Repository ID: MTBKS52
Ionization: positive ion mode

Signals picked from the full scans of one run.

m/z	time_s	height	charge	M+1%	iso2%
515.284	628	5.1e1	-	-	-
367.625	628	4.3e1	-	-	-
336.245	628	3.0e1	-	-	-
186.960	628	2.6e1	-	-	-
673.250	628	2.0e1	-	-	-
113.018	629	1.3e1	-	-	-
677.320	629	5.5e1	-	-	-
404.303	629	2.7e1	-	-	-
128.952	630	3.6e1	-	-	-
516.286	630	1.7e1	-	-	-
381.226	630	2.0e1	-	-	-
732.238	632	3.5e1	-	-	-
733.234	634	1.9e1	-	-	-
186.956	635	3.2e1	-	-	-
336.239	635	2.7e1	-	-	-
367.632	635	2.0e1	-	-	-
617.203	636	2.5e1	-	-	-
368.129	637	2.0e1	-	-	-
677.320	637	1.8e1	-	-	-
128.950	638	3.1e1	-	-	-
141.961	638	4.5e1	-	-	-
492.231	638	3.8e1	-	-	-
139.990	638	3.1e1	-	-	-
696.351	638	2.0e1	-	-	-
275.190	639	1.7e1	-	-	-
732.222	640	2.0e1	-	-	-
130.009	641	1.7e1	-	-	-
702.288	642	1.6e1	-	-	-
677.316	643	2.1e1	-	-	-
140.997	643	1.3e1	-	-	-
659.317	643	2.6e1	-	-	-
571.198	643	1.4e1	-	-	-
158.002	644	2.9e1	-	-	-
366.127	644	1.5e1	-	-	-
243.198	644	2.0e1	-	-	-
154.990	644	2.0e1	-	-	-
111.986	646	1.7e1	-	-	-
617.222	646	1.5e1	-	-	-
112.520	646	1.8e1	-	-	-
141.958	647	3.3e1	-	-	-
130.969	647	3.1e1	-	-	-
158.962	647	7.5e1	-	-	-
113.967	647	5.1e1	-	-	-
100.513	647	2.7e1	-	-	-
1047.431	647	1.3e1	-	-	-
182.975	649	2.2e1	-	-	-
111.522	650	2.1e1	-	-	-
128.953	650	2.9e1	-	-	-
113.019	650	1.3e1	-	-	-
139.988	651	3.2e1	-	-	-
492.235	651	1.5e1	-	-	-
111.982	652	1.6e1	-	-	-
115.968	655	2.1e1	-	-	-
140.990	655	1.4e1	-	-	-
158.000	656	2.3e1	-	-	-
154.984	656	1.6e1	-	-	-
520.228	657	2.2e1	-	-	-
348.126	659	1.9e1	-	-	-
184.978	659	1.9e1	-	-	-
1017.421	659	1.6e1	-	-	-
184.984	660	2.4e1	-	-	-
111.988	660	1.6e1	-	-	-
141.962	661	4.1e1	-	-	-
113.970	661	3.6e1	-	-	-
263.220	661	2.0e1	-	-	-
143.965	661	1.8e1	-	-	-
701.321	661	3.9e1	-	-	-
368.138	661	1.5e1	-	-	-
1016.439	662	2.7e1	-	-	-
696.364	662	2.0e1	-	-	-
702.316	663	1.6e1	-	-	-
111.982	663	1.3e1	-	-	-
561.128	664	2.5e1	-	-	-
469.203	665	4.2e1	-	-	-
113.966	665	3.4e1	-	-	-
1009.410	665	2.0e1	-	-	-
558.121	665	3.1e1	-	-	-
263.227	666	1.5e1	-	-	-
186.954	666	3.4e1	-	-	-
139.991	667	2.8e1	-	-	-
112.518	667	1.7e1	-	-	-
499.283	667	1.4e1	-	-	-
158.000	668	2.3e1	-	-	-
110.021	668	3.3e1	-	-	-
128.952	668	3.0e1	-	-	-
500.243	668	2.7e1	-	-	-
141.957	669	2.9e1	-	-	-
291.191	669	1.4e1	-	-	-
494.298	669	1.3e1	-	-	-
471.117	669	1.3e1	-	-	-
130.971	669	2.1e1	-	-	-
982.444	670	2.9e1	-	-	-
575.197	670	1.4e1	-	-	-
184.983	671	2.1e1	-	-	-
494.283	671	1.9e1	-	-	-
542.277	672	6.7e1	1	44	-
412.184	672	3.8e1	-	-	-
528.202	672	2.8e1	-	-	-
453.224	672	2.0e1	-	-	-
355.257	672	1.4e1	-	-	-
701.321	673	3.9e1	-	-	-
128.953	673	2.7e1	-	-	-
619.207	673	2.3e1	-	-	-
523.603	673	1.9e1	-	-	-
158.962	673	6.7e1	-	-	-
469.204	673	4.1e1	-	-	-
634.152	674	2.0e1	-	-	-
601.220	674	4.2e1	-	-	-
288.614	674	1.9e1	-	-	-
635.156	675	6.1e1	-	-	-
528.190	675	2.2e1	-	-	-
1009.415	675	1.5e1	-	-	-
634.134	675	2.3e1	-	-	-
487.209	676	7.1e1	1	29	-
287.618	676	2.0e1	-	-	-
559.125	676	1.9e1	-	-	-
406.153	676	1.6e1	-	-	-
354.250	676	6.4e1	-	-	-
580.242	676	6.1e1	-	-	-
261.212	677	6.3e1	1	30	-
637.148	677	3.5e1	-	-	-
535.172	677	1.7e1	-	-	-
568.190	677	3.2e1	-	-	-
561.334	677	3.1e1	-	-	-
596.272	677	2.7e1	-	-	-
569.195	677	2.6e1	-	-	-
543.249	677	2.5e1	-	-	-
1056.506	677	2.4e1	-	-	-
560.338	678	5.2e1	-	-	-
544.226	678	2.1e1	-	-	-
431.161	678	2.0e1	-	-	-
500.244	679	2.4e1	-	-	-
1057.546	679	1.3e1	-	-	-
482.284	679	3.3e1	-	-	-
524.240	679	3.3e1	-	-	-
115.969	679	2.3e1	-	-	-
100.511	680	2.7e1	-	-	-
581.234	680	2.5e1	-	-	-
263.223	680	2.0e1	-	-	-
453.220	680	1.6e1	-	-	-
632.143	680	3.0e1	-	-	-
635.147	681	4.8e1	-	-	-
184.072	681	1.4e1	-	-	-
561.227	681	4.1e1	1	35	-
143.964	682	1.8e1	-	-	-
596.267	683	2.4e1	-	-	-
186.955	684	2.7e1	-	-	-
569.194	684	2.6e1	-	-	-
580.245	685	5.6e1	-	-	-
469.202	685	4.8e1	-	-	-
275.190	685	4.0e1	-	-	-
460.250	685	3.3e1	-	-	-
158.001	685	2.7e1	-	-	-
366.352	685	1.5e1	-	-	-
633.151	685	4.1e1	-	-	-
601.208	685	3.8e1	-	-	-
636.151	685	2.5e1	-	-	-
508.241	685	2.4e1	-	-	-
984.458	685	2.0e1	-	-	-
489.221	686	3.5e1	-	-	-
130.969	686	1.7e1	-	-	-
112.518	686	1.3e1	-	-	-
507.237	687	5.8e1	-	-	-
293.197	687	2.2e1	-	-	-
288.615	688	1.3e1	-	-	-
128.954	689	2.7e1	-	-	-
561.353	689	1.6e1	-	-	-
701.322	689	2.7e1	-	-	-
141.001	689	1.9e1	-	-	-
453.224	689	1.8e1	-	-	-
287.107	689	1.5e1	-	-	-
460.251	690	2.4e1	-	-	-
130.971	690	2.0e1	-	-	-
182.969	690	1.7e1	-	-	-
165.988	690	1.3e1	-	-	-
337.258	690	5.6e1	-	-	-
619.203	690	1.9e1	-	-	-
501.257	690	1.5e1	-	-	-
489.228	691	3.7e1	-	-	-
140.996	691	1.6e1	-	-	-
563.141	691	1.7e1	-	-	-
130.008	691	1.6e1	-	-	-
115.970	692	2.6e1	-	-	-
487.208	693	7.3e1	-	-	-
568.196	693	4.4e1	-	-	-
569.187	693	4.2e1	-	-	-
480.272	693	3.8e1	-	-	-
423.245	693	2.8e1	-	-	-
405.231	693	2.4e1	-	-	-
553.231	693	2.4e1	-	-	-
431.171	693	2.3e1	-	-	-
546.738	693	1.3e1	-	-	-
409.166	693	1.3e1	-	-	-
560.342	693	6.5e1	-	-	-
546.320	693	6.3e1	-	-	-
311.007	693	2.2e1	-	-	-
100.514	693	2.2e1	-	-	-
560.330	694	6.1e1	1	40	-
579.236	694	5.1e1	-	-	-
480.260	694	4.2e1	-	-	-
